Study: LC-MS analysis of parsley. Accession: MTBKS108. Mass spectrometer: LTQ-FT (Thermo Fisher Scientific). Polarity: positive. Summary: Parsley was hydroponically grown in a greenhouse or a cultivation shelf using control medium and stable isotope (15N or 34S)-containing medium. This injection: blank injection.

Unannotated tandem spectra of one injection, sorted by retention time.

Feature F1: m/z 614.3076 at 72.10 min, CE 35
strong (>30%): 595.506 596.298 597.425
medium (5-30%): 348.772 425.241 463.268 517.389 539.233 561.530 582.176

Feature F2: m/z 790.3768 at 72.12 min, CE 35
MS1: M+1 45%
strong (>30%): 361.365 591.372 677.603 702.356 709.204 727.429 735.640 745.119 756.848 773.061

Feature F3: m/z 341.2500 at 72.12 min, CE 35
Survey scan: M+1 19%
strong (>30%): 323.270

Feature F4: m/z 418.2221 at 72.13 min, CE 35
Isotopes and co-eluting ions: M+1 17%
strong (>30%): 387.148
medium (5-30%): 281.050 369.288

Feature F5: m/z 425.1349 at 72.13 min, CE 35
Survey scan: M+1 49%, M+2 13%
strong (>30%): 365.182 406.409 407.388
medium (5-30%): 267.181 275.006 279.335 323.224 379.405 389.107 397.395

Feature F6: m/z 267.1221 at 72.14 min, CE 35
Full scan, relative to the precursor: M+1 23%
strong (>30%): 120.997
medium (5-30%): 93.049 105.071 111.061 129.034 146.975 249.220
weak (<5%): 90.954

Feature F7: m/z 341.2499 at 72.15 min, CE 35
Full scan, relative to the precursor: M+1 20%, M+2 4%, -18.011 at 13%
strong (>30%): 323.253
medium (5-30%): 247.289
weak (<5%): 135.104

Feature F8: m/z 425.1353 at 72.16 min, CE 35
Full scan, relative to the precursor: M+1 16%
strong (>30%): 365.329 406.279 407.321
medium (5-30%): 295.335 367.392 369.371 381.316 384.040 389.241 395.910

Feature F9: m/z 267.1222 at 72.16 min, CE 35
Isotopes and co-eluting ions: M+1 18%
strong (>30%): 104.982 121.003
medium (5-30%): 80.889 93.011 110.996 129.001 146.959 249.141
weak (<5%): 91.034

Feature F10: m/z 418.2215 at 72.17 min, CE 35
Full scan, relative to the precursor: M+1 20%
strong (>30%): 387.232
medium (5-30%): 281.130 369.283 399.397

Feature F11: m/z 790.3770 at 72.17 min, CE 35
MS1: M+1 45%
strong (>30%): 717.775 773.616 774.467
medium (5-30%): 447.911 677.355 689.762 731.125 750.566 754.653 756.514

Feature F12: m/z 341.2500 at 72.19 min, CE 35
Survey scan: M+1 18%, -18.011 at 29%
strong (>30%): 323.278
medium (5-30%): 247.286

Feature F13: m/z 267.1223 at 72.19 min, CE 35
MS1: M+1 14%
strong (>30%): 120.983
medium (5-30%): 90.948 93.041 105.083 111.047 129.012 147.012 249.216
weak (<5%): 77.002

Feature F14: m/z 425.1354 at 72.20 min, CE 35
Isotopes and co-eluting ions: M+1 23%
strong (>30%): 407.468
medium (5-30%): 263.222 305.149 314.233 331.200 364.725 381.289 383.661 389.415 416.447

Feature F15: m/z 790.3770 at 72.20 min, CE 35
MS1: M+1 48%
strong (>30%): 251.222 590.857 661.359 704.421 755.782 756.650 757.574 764.935 773.670 774.631

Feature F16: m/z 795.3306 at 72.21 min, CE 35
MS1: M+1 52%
strong (>30%): 409.313 777.585
medium (5-30%): 396.290 448.188 597.255 630.105 655.767 775.386 776.321 784.370

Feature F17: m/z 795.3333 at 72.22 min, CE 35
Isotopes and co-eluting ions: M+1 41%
strong (>30%): 409.349 591.301 670.960 735.093 748.717 749.472 752.848 775.633 777.377 782.003

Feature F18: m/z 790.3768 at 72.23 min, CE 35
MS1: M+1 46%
strong (>30%): 265.145 521.158 672.206 743.383 754.337 759.643 774.064 774.699 778.980 783.361

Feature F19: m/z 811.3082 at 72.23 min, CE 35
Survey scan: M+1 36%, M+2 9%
strong (>30%): 293.330 437.433 706.532 713.669 714.640 765.056 778.589 793.195
medium (5-30%): 441.014 697.299

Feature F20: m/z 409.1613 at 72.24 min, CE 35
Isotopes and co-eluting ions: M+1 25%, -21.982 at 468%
strong (>30%): 289.127 391.341
medium (5-30%): 290.249 349.152 379.238 392.358

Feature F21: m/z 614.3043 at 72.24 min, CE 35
strong (>30%): 378.028 553.793 596.024 596.861 604.979
medium (5-30%): 539.519 565.553 567.998 580.557 597.676

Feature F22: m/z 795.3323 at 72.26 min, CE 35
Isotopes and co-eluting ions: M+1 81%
strong (>30%): 409.313 709.627 777.402
medium (5-30%): 675.545 692.679 697.291 714.036 737.322 748.709 771.950

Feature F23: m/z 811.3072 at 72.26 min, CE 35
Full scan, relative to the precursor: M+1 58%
strong (>30%): 645.199 777.013 793.085
medium (5-30%): 503.414 515.498 608.443 752.924 765.190 767.619 794.386

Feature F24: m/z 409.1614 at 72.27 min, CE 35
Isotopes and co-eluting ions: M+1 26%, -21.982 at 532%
strong (>30%): 289.128
medium (5-30%): 290.203 379.402 391.388 392.398

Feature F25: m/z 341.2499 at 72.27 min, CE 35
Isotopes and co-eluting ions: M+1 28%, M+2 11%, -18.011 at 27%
strong (>30%): 325.315
medium (5-30%): 324.260

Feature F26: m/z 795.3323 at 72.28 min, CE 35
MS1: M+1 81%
strong (>30%): 409.464 410.406 777.814 778.688
medium (5-30%): 241.196 427.310 526.395 551.903 720.566 788.074

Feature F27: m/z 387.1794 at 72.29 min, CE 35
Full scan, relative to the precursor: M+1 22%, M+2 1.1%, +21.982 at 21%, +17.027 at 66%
strong (>30%): 119.013 126.956 263.089 281.059
medium (5-30%): 137.063 144.947 233.062 245.096 265.167 369.408

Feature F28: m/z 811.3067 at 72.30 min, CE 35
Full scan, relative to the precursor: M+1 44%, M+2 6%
strong (>30%): 728.328 733.603 766.168 792.307 793.553
medium (5-30%): 310.817 331.267 690.575 775.257 802.031

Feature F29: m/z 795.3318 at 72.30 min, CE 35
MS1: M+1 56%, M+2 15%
strong (>30%): 409.184 410.317 618.207 749.951 750.909 764.384 777.519 778.700
medium (5-30%): 656.323 779.419

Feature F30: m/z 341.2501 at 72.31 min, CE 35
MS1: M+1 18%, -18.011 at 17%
strong (>30%): 325.309
medium (5-30%): 324.347

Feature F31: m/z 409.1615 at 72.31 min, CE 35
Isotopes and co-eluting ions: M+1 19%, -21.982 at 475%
strong (>30%): 289.168 391.323
medium (5-30%): 290.218 379.362 392.325
weak (<5%): 349.263 351.270

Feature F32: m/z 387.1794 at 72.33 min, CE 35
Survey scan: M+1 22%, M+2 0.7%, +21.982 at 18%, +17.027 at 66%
strong (>30%): 119.046 127.035 263.054 265.217 281.143
medium (5-30%): 137.025 144.992 233.061 245.058 368.874

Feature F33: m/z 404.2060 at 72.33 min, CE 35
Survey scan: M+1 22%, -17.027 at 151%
strong (>30%): 387.067

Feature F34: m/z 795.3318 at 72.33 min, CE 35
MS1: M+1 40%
strong (>30%): 409.163 410.305 750.033 778.081
medium (5-30%): 338.377 370.988 511.680 623.413 640.303 676.339

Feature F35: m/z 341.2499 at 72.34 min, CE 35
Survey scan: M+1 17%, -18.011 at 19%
strong (>30%): 325.316

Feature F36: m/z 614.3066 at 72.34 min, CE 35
strong (>30%): 595.860
medium (5-30%): 219.170 288.269 325.115 404.328 443.053 485.368 521.140 539.046 596.638

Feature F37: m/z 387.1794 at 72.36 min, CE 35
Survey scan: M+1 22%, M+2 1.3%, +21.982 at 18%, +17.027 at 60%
strong (>30%): 119.048 126.878 263.049 265.192 281.132
medium (5-30%): 145.015 203.106 233.058 245.023 369.152

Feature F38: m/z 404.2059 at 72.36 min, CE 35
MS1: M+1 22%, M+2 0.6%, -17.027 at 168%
strong (>30%): 387.245

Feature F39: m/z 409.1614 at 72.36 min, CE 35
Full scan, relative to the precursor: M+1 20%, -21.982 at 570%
strong (>30%): 289.132 390.477
medium (5-30%): 349.126 379.423 391.384
weak (<5%): 229.228 372.252

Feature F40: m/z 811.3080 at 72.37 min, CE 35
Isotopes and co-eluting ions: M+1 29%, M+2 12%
strong (>30%): 510.998 603.581 653.847 706.778 724.439 728.406 743.732 748.765 768.281 796.910

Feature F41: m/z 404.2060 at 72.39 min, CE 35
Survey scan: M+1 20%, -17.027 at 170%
strong (>30%): 387.075

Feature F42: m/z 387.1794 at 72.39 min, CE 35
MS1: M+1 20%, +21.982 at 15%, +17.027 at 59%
strong (>30%): 119.016 127.061 262.999 265.137 281.036 282.183
medium (5-30%): 233.118 245.051 264.044 266.273

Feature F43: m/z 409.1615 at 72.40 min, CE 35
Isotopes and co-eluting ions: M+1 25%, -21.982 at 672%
strong (>30%): 289.149 390.408
medium (5-30%): 379.234 391.418
weak (<5%): 349.387

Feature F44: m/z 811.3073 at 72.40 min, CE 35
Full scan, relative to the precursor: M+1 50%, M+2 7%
strong (>30%): 511.164 670.266 691.978 704.424 743.457 748.868 759.923 776.026 793.462 794.300

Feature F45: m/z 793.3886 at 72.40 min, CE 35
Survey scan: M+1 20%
strong (>30%): 483.222 523.374 578.272 664.683 704.168 729.435 757.344 775.348 776.276 783.817

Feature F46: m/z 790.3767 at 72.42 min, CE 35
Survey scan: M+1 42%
strong (>30%): 358.265 419.063 591.502 594.806 772.069 773.837 781.052
medium (5-30%): 453.247 599.325 692.441

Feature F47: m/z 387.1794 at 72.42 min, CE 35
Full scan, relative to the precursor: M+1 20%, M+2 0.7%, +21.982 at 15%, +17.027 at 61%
strong (>30%): 119.018 126.913 128.030 262.970 264.080 281.210 282.122
medium (5-30%): 234.013 266.124 370.276

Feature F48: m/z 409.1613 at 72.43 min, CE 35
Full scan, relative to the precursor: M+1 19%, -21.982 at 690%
strong (>30%): 289.218 390.387 391.437
medium (5-30%): 296.157 348.236 351.253 379.237
weak (<5%): 367.853 373.458 385.696

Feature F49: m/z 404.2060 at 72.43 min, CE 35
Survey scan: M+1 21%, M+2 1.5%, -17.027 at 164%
strong (>30%): 387.362 388.271
weak (<5%): 344.950

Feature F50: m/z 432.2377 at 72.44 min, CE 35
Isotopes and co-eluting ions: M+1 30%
strong (>30%): 387.167
medium (5-30%): 281.177 369.317
weak (<5%): 267.088

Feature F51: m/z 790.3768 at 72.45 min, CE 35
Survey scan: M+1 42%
strong (>30%): 329.073 441.126 487.265 506.581 591.289 669.262 684.822 755.359 772.625 773.323

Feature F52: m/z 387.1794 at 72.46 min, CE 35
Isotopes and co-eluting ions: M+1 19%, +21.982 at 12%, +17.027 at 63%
strong (>30%): 119.018 127.005 263.077 264.108 265.094 281.075 282.086
medium (5-30%): 144.846 233.043 266.089

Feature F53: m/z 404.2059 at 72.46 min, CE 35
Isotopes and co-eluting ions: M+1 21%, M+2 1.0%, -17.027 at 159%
strong (>30%): 388.050
medium (5-30%): 386.924
weak (<5%): 344.669

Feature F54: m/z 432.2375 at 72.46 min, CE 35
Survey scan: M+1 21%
strong (>30%): 387.165
medium (5-30%): 281.065 369.254 413.471

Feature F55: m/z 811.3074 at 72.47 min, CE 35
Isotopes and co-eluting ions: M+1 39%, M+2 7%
strong (>30%): 567.314 751.923 766.017 768.597 780.956 793.838 795.372
medium (5-30%): 604.108 713.597 714.600

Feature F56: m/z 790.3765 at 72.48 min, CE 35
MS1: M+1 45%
strong (>30%): 460.476 669.459 709.632 747.656 754.422 759.307 762.516 772.309
medium (5-30%): 598.314 619.366

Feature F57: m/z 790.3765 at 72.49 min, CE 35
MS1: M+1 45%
strong (>30%): 402.449 436.086 643.064 662.109 684.518 703.923 709.055 737.546 772.424 773.538

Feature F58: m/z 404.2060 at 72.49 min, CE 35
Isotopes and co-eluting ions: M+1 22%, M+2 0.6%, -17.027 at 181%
strong (>30%): 387.353 388.178
weak (<5%): 386.331

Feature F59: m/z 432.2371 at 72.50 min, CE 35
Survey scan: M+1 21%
strong (>30%): 387.164
medium (5-30%): 281.176 369.233 413.362
weak (<5%): 263.099 267.070

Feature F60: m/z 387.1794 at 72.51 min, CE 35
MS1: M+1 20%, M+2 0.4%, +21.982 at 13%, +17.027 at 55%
strong (>30%): 127.103 264.113 265.238 282.150 283.158 371.242
medium (5-30%): 127.984 234.997 247.197 281.064
